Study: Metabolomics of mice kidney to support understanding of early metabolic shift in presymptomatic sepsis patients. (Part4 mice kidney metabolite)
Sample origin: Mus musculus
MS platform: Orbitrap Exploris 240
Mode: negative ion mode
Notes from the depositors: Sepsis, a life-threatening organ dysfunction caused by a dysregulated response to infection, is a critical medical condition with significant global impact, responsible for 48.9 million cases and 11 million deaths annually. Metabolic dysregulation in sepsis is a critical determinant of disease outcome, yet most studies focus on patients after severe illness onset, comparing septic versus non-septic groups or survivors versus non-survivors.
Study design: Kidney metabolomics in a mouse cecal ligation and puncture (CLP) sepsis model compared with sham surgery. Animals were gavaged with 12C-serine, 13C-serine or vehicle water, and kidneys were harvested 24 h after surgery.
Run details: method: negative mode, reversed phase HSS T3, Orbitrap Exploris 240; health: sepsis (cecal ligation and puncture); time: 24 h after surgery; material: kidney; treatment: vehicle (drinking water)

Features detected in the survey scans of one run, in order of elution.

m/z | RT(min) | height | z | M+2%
274.105 | 1.48 | 1.7e5 | - | -
278.088 | 1.48 | 1.4e5 | 1 | -
249.958 | 1.48 | 1.0e5 | - | -
237.062 | 1.49 | 1.5e5 | - | -
317.020 | 1.49 | 1.1e5 | - | -
195.051 | 1.50 | 5.0e5 | 1 | -
187.019 | 1.50 | 2.8e5 | - | -
131.035 | 1.50 | 2.2e5 | - | -
71.014 | 1.50 | 2.2e5 | - | -
263.039 | 1.50 | 1.8e5 | - | -
307.084 | 1.50 | 9.3e4 | - | -
113.024 | 1.50 | 8.5e4 | - | -
110.958 | 1.51 | 4.3e5 | - | -
247.963 | 1.51 | 3.9e5 | 1 | -
157.872 | 1.51 | 3.8e5 | - | -
208.856 | 1.51 | 2.0e5 | - | -
296.917 | 1.51 | 1.7e5 | - | -
178.880 | 1.51 | 1.3e5 | - | -
277.904 | 1.51 | 1.2e5 | - | -
352.010 | 1.51 | 1.0e5 | - | -
159.869 | 1.51 | 9.0e4 | - | -
183.879 | 1.51 | 8.3e4 | - | -
183.848 | 1.53 | 1.1e5 | - | -
311.884 | 1.53 | 7.5e4 | - | -
185.845 | 1.53 | 7.5e4 | - | -
125.873 | 1.54 | 5.5e5 | - | -
127.870 | 1.54 | 3.7e5 | - | -
207.837 | 1.54 | 2.9e5 | - | -
227.894 | 1.54 | 2.4e5 | - | -
116.929 | 1.54 | 2.3e5 | - | -
137.899 | 1.54 | 1.9e5 | - | -
271.105 | 1.54 | 1.8e5 | - | -
197.902 | 1.54 | 1.8e5 | - | -
302.055 | 1.54 | 1.4e5 | - | -
153.982 | 1.55 | 5.2e5 | - | -
159.078 | 1.55 | 2.3e5 | - | -
100.934 | 1.55 | 2.3e5 | - | -
129.936 | 1.55 | 1.9e5 | - | -
233.078 | 1.55 | 1.6e5 | - | -
336.092 | 1.55 | 1.5e5 | - | -
233.042 | 1.55 | 1.3e5 | - | -
222.098 | 1.55 | 1.2e5 | - | -
590.194 | 1.55 | 1.1e5 | 1 | -
496.129 | 1.55 | 1.1e5 | - | -
258.075 | 1.55 | 1.0e5 | - | -
80.965 | 1.55 | 9.3e4 | - | -
347.071 | 1.55 | 8.5e4 | - | -
173.926 | 1.55 | 7.6e4 | - | -
177.903 | 1.55 | 7.5e4 | - | -
145.062 | 1.56 | 4.6e5 | - | -
261.073 | 1.56 | 4.0e5 | - | -
99.009 | 1.56 | 3.4e5 | - | -
303.131 | 1.56 | 3.0e5 | - | -
191.020 | 1.56 | 3.0e5 | - | -
260.089 | 1.56 | 2.5e5 | - | -
287.002 | 1.56 | 2.4e5 | - | -
203.067 | 1.56 | 2.3e5 | - | -
185.057 | 1.56 | 2.3e5 | - | -
162.982 | 1.56 | 2.3e5 | - | -
191.050 | 1.56 | 1.7e5 | - | -
287.136 | 1.56 | 1.7e5 | - | -
111.009 | 1.56 | 1.6e5 | - | -
229.937 | 1.56 | 1.6e5 | - | -
229.083 | 1.56 | 1.6e5 | - | -
322.115 | 1.56 | 1.5e5 | - | -
142.999 | 1.56 | 1.5e5 | - | -
157.931 | 1.56 | 1.4e5 | - | -
128.035 | 1.56 | 1.3e5 | - | -
208.986 | 1.56 | 1.2e5 | - | -
377.049 | 1.56 | 9.8e4 | - | -
242.151 | 1.56 | 9.8e4 | - | -
232.094 | 1.56 | 8.8e4 | - | -
193.035 | 1.56 | 8.1e4 | - | -
413.033 | 1.56 | 7.6e4 | - | -
126.020 | 1.56 | 7.6e4 | - | -
348.105 | 1.56 | 7.4e4 | - | -
129.019 | 1.57 | 1.7e5 | - | -
254.016 | 1.57 | 1.3e5 | - | -
355.009 | 1.57 | 1.0e5 | - | -
162.839 | 1.58 | 3.4e5 | 1 | -
315.885 | 1.58 | 1.6e5 | - | -
253.131 | 1.58 | 1.2e5 | - | -
317.882 | 1.58 | 9.8e4 | - | -
221.902 | 1.61 | 3.1e5 | - | -
257.879 | 1.61 | 2.0e5 | - | -
259.876 | 1.61 | 1.3e5 | - | -
177.913 | 1.61 | 1.1e5 | - | -
119.035 | 1.61 | 9.8e4 | - | -
339.838 | 1.61 | 8.7e4 | 1 | 35
331.948 | 1.61 | 7.6e4 | - | -
222.911 | 1.61 | 7.6e4 | - | -
125.018 | 1.62 | 1.3e5 | - | -
215.937 | 1.62 | 1.1e5 | - | -
207.051 | 1.63 | 2.7e5 | - | -
331.916 | 1.63 | 1.3e5 | - | -
333.913 | 1.63 | 8.5e4 | - | -
197.808 | 1.65 | 2.7e5 | - | -
257.819 | 1.65 | 1.6e5 | - | -
199.805 | 1.65 | 1.3e5 | - | -
257.915 | 1.65 | 1.1e5 | - | -
255.822 | 1.66 | 1.5e5 | - | -
287.926 | 1.68 | 1.1e5 | - | -
317.937 | 1.68 | 9.1e4 | - | -
196.029 | 1.69 | 8.7e4 | - | -
219.845 | 1.71 | 2.3e5 | - | -
221.842 | 1.71 | 1.4e5 | - | -
170.833 | 1.71 | 7.8e4 | - | -
270.911 | 1.73 | 2.4e5 | 1 | 61
195.811 | 1.73 | 2.3e5 | - | -
146.046 | 1.73 | 1.7e5 | - | -
280.939 | 1.73 | 1.0e5 | - | -
205.840 | 1.74 | 5.1e5 | 1 | 106
129.936 | 1.74 | 2.8e5 | - | -
163.847 | 1.74 | 2.0e5 | - | -
161.850 | 1.74 | 1.9e5 | - | -
209.834 | 1.74 | 1.6e5 | - | -
144.923 | 1.74 | 1.4e5 | - | -
187.874 | 1.74 | 1.3e5 | - | -
129.867 | 1.74 | 1.2e5 | - | -
173.926 | 1.74 | 1.0e5 | - | -
119.908 | 1.74 | 9.6e4 | - | -
238.875 | 1.74 | 9.1e4 | - | -
123.878 | 1.74 | 9.1e4 | - | -
293.885 | 1.74 | 8.2e4 | - | -
197.902 | 1.75 | 4.5e5 | - | -
163.941 | 1.75 | 1.6e5 | - | -
101.941 | 1.75 | 1.5e5 | - | -
219.863 | 1.75 | 1.5e5 | - | -
199.899 | 1.75 | 1.4e5 | - | -
123.902 | 1.75 | 1.3e5 | - | -
179.936 | 1.75 | 1.2e5 | - | -
189.871 | 1.75 | 1.0e5 | - | -
153.913 | 1.75 | 1.0e5 | - | -
248.904 | 1.75 | 9.8e4 | - | -
133.907 | 1.75 | 8.8e4 | - | -
213.873 | 1.75 | 7.8e4 | - | -
303.913 | 1.75 | 7.7e4 | - | -
228.846 | 1.75 | 7.5e4 | - | -
102.949 | 1.76 | 2.8e5 | - | -
223.901 | 1.76 | 1.0e5 | - | -
511.793 | 1.76 | 1.0e5 | 1 | -
180.973 | 1.76 | 8.4e4 | - | -
465.787 | 1.76 | 7.4e4 | 1 | -
198.936 | 1.77 | 4.2e5 | - | -
132.868 | 1.77 | 3.9e5 | - | -
134.865 | 1.77 | 3.3e5 | - | -
160.842 | 1.77 | 3.0e5 | 1 | -
155.874 | 1.77 | 2.1e5 | - | -
229.874 | 1.77 | 1.7e5 | - | -
157.872 | 1.77 | 1.3e5 | - | -
136.863 | 1.77 | 1.1e5 | - | -
126.881 | 1.77 | 1.1e5 | - | -
239.903 | 1.77 | 1.1e5 | - | -
164.836 | 1.77 | 1.0e5 | - | -
170.871 | 1.77 | 1.0e5 | - | -
180.900 | 1.77 | 9.4e4 | - | -
307.856 | 1.77 | 9.1e4 | - | -
136.910 | 1.77 | 8.6e4 | - | -
336.859 | 1.77 | 8.2e4 | - | -
128.878 | 1.77 | 8.1e4 | - | -
183.848 | 1.77 | 7.7e4 | - | -
230.115 | 1.80 | 3.4e5 | 1 | -
254.982 | 1.81 | 3.9e5 | - | -
358.209 | 1.81 | 9.9e4 | 1 | -
198.994 | 1.82 | 2.2e5 | - | -
419.933 | 1.83 | 5.1e5 | 1 | 7
330.072 | 1.83 | 3.5e5 | 1 | -
491.006 | 1.83 | 2.6e5 | 1 | -
133.014 | 1.83 | 2.3e5 | - | -
303.005 | 1.83 | 2.2e5 | - | -
232.931 | 1.83 | 1.9e5 | 1 | -
286.062 | 1.83 | 1.9e5 | - | -
188.941 | 1.83 | 1.6e5 | - | -
373.927 | 1.83 | 1.6e5 | 1 | -
324.036 | 1.83 | 1.5e5 | - | -
278.049 | 1.83 | 1.4e5 | - | -
420.193 | 1.83 | 1.3e5 | - | -
653.940 | 1.83 | 1.3e5 | 1 | -
242.015 | 1.83 | 1.3e5 | - | -
335.076 | 1.83 | 1.3e5 | - | -
341.083 | 1.83 | 1.2e5 | - | -
359.151 | 1.83 | 1.1e5 | - | -
323.048 | 1.83 | 9.6e4 | - | -
143.952 | 1.83 | 9.3e4 | - | -
208.972 | 1.83 | 9.1e4 | - | -
229.937 | 1.83 | 9.0e4 | - | -
251.115 | 1.83 | 8.8e4 | - | -
89.941 | 1.83 | 8.6e4 | - | -
185.947 | 1.83 | 7.9e4 | - | -
286.082 | 1.83 | 7.8e4 | - | -
725.013 | 1.83 | 7.8e4 | - | -
215.996 | 1.83 | 7.8e4 | - | -
87.925 | 1.83 | 7.7e4 | - | -
529.084 | 1.83 | 7.7e4 | - | -
157.931 | 1.83 | 7.5e4 | - | -
376.078 | 1.83 | 7.5e4 | - | -
175.942 | 1.83 | 7.4e4 | - | -
251.973 | 1.84 | 3.7e5 | 1 | 32
349.119 | 1.84 | 3.2e5 | 1 | -
517.134 | 1.84 | 2.4e5 | 1 | -
241.945 | 1.84 | 1.8e5 | - | -
116.072 | 1.84 | 1.2e5 | - | -
103.920 | 1.84 | 1.2e5 | - | -
243.941 | 1.84 | 1.1e5 | - | -
205.968 | 1.84 | 9.8e4 | - | -
303.114 | 1.84 | 8.8e4 | - | -
439.118 | 1.84 | 8.7e4 | - | -
345.045 | 1.84 | 8.3e4 | - | -
349.058 | 1.84 | 8.2e4 | - | -
234.007 | 1.84 | 7.8e4 | - | -
215.009 | 1.84 | 7.7e4 | - | -
218.013 | 1.84 | 7.4e4 | - | -
400.055 | 1.85 | 3.5e5 | 1 | -
446.061 | 1.85 | 3.3e5 | 1 | -
276.139 | 1.85 | 2.6e5 | - | -
250.965 | 1.85 | 2.4e5 | - | -
143.935 | 1.85 | 1.0e5 | - | -
307.000 | 1.85 | 8.8e4 | - | -
328.982 | 1.86 | 2.0e5 | - | -
240.937 | 1.86 | 1.8e5 | - | -
242.934 | 1.86 | 1.0e5 | - | -
252.962 | 1.86 | 8.8e4 | - | -
374.987 | 1.86 | 7.9e4 | - | -
582.866 | 1.86 | 7.8e4 | 1 | -
356.098 | 1.89 | 2.8e5 | 1 | -
549.168 | 1.89 | 9.3e4 | - | -
337.997 | 1.91 | 2.6e5 | 1 | 34
348.026 | 1.91 | 2.3e5 | 1 | -
173.093 | 1.91 | 1.5e5 | - | -
303.029 | 1.91 | 8.1e4 | - | -
272.173 | 1.92 | 4.4e5 | 1 | -
304.869 | 1.92 | 2.2e5 | 1 | -
348.859 | 1.92 | 2.0e5 | - | -
332.110 | 1.92 | 9.9e4 | - | -
511.793 | 1.92 | 8.7e4 | 1 | -
274.859 | 1.92 | 7.8e4 | - | -
272.958 | 1.93 | 1.2e5 | - | -
258.978 | 1.93 | 1.2e5 | - | -
304.984 | 1.93 | 1.0e5 | - | -
128.035 | 1.93 | 9.1e4 | - | -
160.842 | 1.95 | 3.4e5 | 1 | 98
164.836 | 1.95 | 1.1e5 | - | -
239.903 | 1.95 | 9.3e4 | - | -
183.848 | 1.95 | 7.4e4 | - | -
244.167 | 1.96 | 1.5e5 | - | -
333.121 | 1.96 | 1.0e5 | - | -
100.934 | 1.97 | 4.4e5 | - | -
116.929 | 1.97 | 2.5e5 | - | -
261.109 | 1.98 | 1.2e5 | - | -
137.899 | 1.99 | 3.5e5 | - | -
307.856 | 1.99 | 7.6e4 | - | -
134.988 | 2.01 | 8.3e4 | - | -
219.845 | 2.02 | 2.3e5 | - | -
229.874 | 2.02 | 1.8e5 | - | -
155.874 | 2.02 | 1.5e5 | - | -
157.872 | 2.02 | 9.6e4 | - | -
179.936 | 2.02 | 9.5e4 | - | -
180.900 | 2.02 | 8.9e4 | - | -
221.842 | 2.03 | 1.7e5 | - | -
255.822 | 2.03 | 1.4e5 | - | -
153.913 | 2.03 | 9.3e4 | - | -
170.833 | 2.03 | 8.3e4 | - | -
197.902 | 2.04 | 3.6e5 | - | -
129.936 | 2.04 | 3.2e5 | - | -
163.847 | 2.04 | 2.7e5 | - | -
161.850 | 2.04 | 2.6e5 | - | -
197.808 | 2.04 | 2.5e5 | - | -
209.834 | 2.04 | 2.2e5 | - | -
195.811 | 2.04 | 1.9e5 | - | -
187.874 | 2.04 | 1.5e5 | - | -
257.819 | 2.04 | 1.4e5 | - | -
144.923 | 2.04 | 1.4e5 | - | -
219.863 | 2.04 | 1.3e5 | - | -
199.899 | 2.04 | 1.3e5 | - | -
129.867 | 2.04 | 1.3e5 | - | -
173.926 | 2.04 | 1.3e5 | - | -
189.870 | 2.04 | 1.1e5 | - | -
119.908 | 2.04 | 1.1e5 | - | -
199.805 | 2.04 | 1.0e5 | - | -
238.875 | 2.04 | 9.4e4 | - | -
213.873 | 2.04 | 9.3e4 | - | -
85.947 | 2.04 | 9.1e4 | - | -
223.902 | 2.04 | 8.7e4 | - | -
165.844 | 2.04 | 8.5e4 | - | -
123.878 | 2.04 | 8.2e4 | - | -
228.846 | 2.04 | 8.1e4 | - | -
293.885 | 2.04 | 7.9e4 | - | -
148.879 | 2.04 | 7.9e4 | - | -
265.890 | 2.04 | 7.8e4 | - | -
143.884 | 2.04 | 7.4e4 | - | -
241.974 | 2.08 | 5.5e5 | 1 | -
199.978 | 2.08 | 5.1e5 | - | -
99.926 | 2.08 | 3.6e5 | - | -
201.957 | 2.08 | 3.2e5 | - | -
225.957 | 2.08 | 3.1e5 | - | -
245.966 | 2.08 | 2.5e5 | - | -
116.929 | 2.08 | 2.3e5 | - | -
174.963 | 2.08 | 1.9e5 | - | -
157.968 | 2.08 | 1.6e5 | - | -
127.957 | 2.08 | 1.1e5 | - | -
172.947 | 2.08 | 1.0e5 | - | -
115.021 | 2.09 | 9.8e4 | - | -
202.079 | 2.10 | 3.4e5 | 1 | -
313.004 | 2.10 | 2.9e5 | 1 | -
229.952 | 2.10 | 2.9e5 | - | -
268.978 | 2.10 | 2.7e5 | 1 | 11
232.976 | 2.10 | 2.6e5 | 1 | 31
183.947 | 2.10 | 2.2e5 | - | -
188.949 | 2.10 | 2.2e5 | - | -
203.014 | 2.10 | 1.6e5 | - | -
229.972 | 2.10 | 1.6e5 | - | -
227.973 | 2.10 | 1.5e5 | - | -
185.963 | 2.10 | 1.4e5 | - | -
87.009 | 2.10 | 1.2e5 | - | -
144.959 | 2.10 | 1.2e5 | - | -
332.900 | 2.10 | 1.2e5 | - | -
221.012 | 2.10 | 1.2e5 | - | -
464.942 | 2.10 | 1.0e5 | 1 | -
180.917 | 2.10 | 9.9e4 | - | -
201.038 | 2.10 | 9.5e4 | - | -
187.978 | 2.12 | 2.3e5 | - | -
420.916 | 2.12 | 1.2e5 | 1 | -
346.880 | 2.13 | 2.4e5 | 1 | -
377.897 | 2.13 | 8.7e4 | - | -
392.885 | 2.13 | 7.7e4 | 1 | -
178.920 | 2.14 | 2.5e5 | - | -
233.947 | 2.15 | 1.3e5 | - | -
262.909 | 2.15 | 9.5e4 | - | -
261.073 | 2.15 | 9.0e4 | - | -
179.928 | 2.15 | 7.6e4 | - | -
244.130 | 2.16 | 5.0e5 | 1 | -
213.889 | 2.16 | 3.7e5 | - | -
215.886 | 2.16 | 2.4e5 | - | -
223.918 | 2.16 | 1.8e5 | - | -
169.899 | 2.16 | 9.3e4 | - | -
228.099 | 2.17 | 1.0e5 | - | -
132.868 | 2.19 | 3.3e5 | - | -
134.865 | 2.19 | 2.9e5 | - | -
162.839 | 2.19 | 2.4e5 | - | -
187.109 | 2.19 | 1.1e5 | - | -
136.863 | 2.19 | 1.0e5 | - | -
341.984 | 2.21 | 4.0e5 | 1 | 61
352.013 | 2.21 | 2.0e5 | 1 | 27
173.093 | 2.21 | 1.3e5 | - | -
362.042 | 2.21 | 1.3e5 | 1 | -
257.819 | 2.22 | 9.5e4 | - | -
221.842 | 2.23 | 1.1e5 | - | -
255.822 | 2.23 | 9.6e4 | - | -
219.845 | 2.24 | 1.8e5 | - | -
201.957 | 2.27 | 1.9e5 | - | -
219.863 | 2.28 | 1.5e5 | - | -
189.871 | 2.28 | 9.5e4 | - | -
123.878 | 2.28 | 8.9e4 | - | -
265.890 | 2.28 | 7.6e4 | - | -
205.840 | 2.29 | 4.8e5 | 1 | 106
197.902 | 2.29 | 4.4e5 | - | -
129.936 | 2.29 | 3.9e5 | - | -
116.929 | 2.29 | 3.1e5 | - | -
144.923 | 2.29 | 2.2e5 | - | -
161.850 | 2.29 | 2.2e5 | - | -
163.847 | 2.29 | 2.0e5 | - | -
199.899 | 2.29 | 1.6e5 | - | -
209.834 | 2.29 | 1.5e5 | - | -
187.874 | 2.29 | 1.5e5 | - | -
173.926 | 2.29 | 1.3e5 | - | -
153.913 | 2.29 | 1.3e5 | - | -
157.968 | 2.29 | 1.2e5 | - | -
85.947 | 2.29 | 1.2e5 | - | -
238.875 | 2.29 | 1.1e5 | - | -
119.908 | 2.29 | 1.0e5 | - | -
293.885 | 2.29 | 1.0e5 | - | -
223.902 | 2.29 | 9.9e4 | - | -
173.962 | 2.29 | 9.3e4 | - | -
101.934 | 2.29 | 8.4e4 | - | -
303.913 | 2.29 | 8.1e4 | - | -
213.873 | 2.29 | 8.1e4 | - | -
115.921 | 2.29 | 7.9e4 | - | -
248.904 | 2.29 | 7.8e4 | - | -
102.934 | 2.31 | 7.8e4 | - | -
237.055 | 2.33 | 3.4e5 | - | -
385.983 | 2.34 | 5.5e5 | 1 | 38
545.063 | 2.34 | 5.5e5 | - | -
352.022 | 2.34 | 4.6e5 | - | -
510.005 | 2.34 | 3.8e5 | 1 | 10
233.953 | 2.34 | 3.7e5 | - | -
293.975 | 2.34 | 3.6e5 | 1 | 8
499.058 | 2.34 | 3.3e5 | - | -
282.937 | 2.34 | 3.1e5 | - | -
248.976 | 2.34 | 3.1e5 | - | -
283.946 | 2.34 | 2.9e5 | - | -
273.917 | 2.34 | 2.9e5 | - | -
301.982 | 2.34 | 2.7e5 | 1 | 12
463.999 | 2.34 | 2.6e5 | 1 | 10
223.924 | 2.34 | 2.4e5 | - | -
336.992 | 2.34 | 2.1e5 | - | -
290.987 | 2.34 | 2.0e5 | - | -
394.016 | 2.34 | 1.8e5 | 1 | -
275.913 | 2.34 | 1.8e5 | - | -
326.964 | 2.34 | 1.6e5 | - | -
535.034 | 2.34 | 1.5e5 | - | -
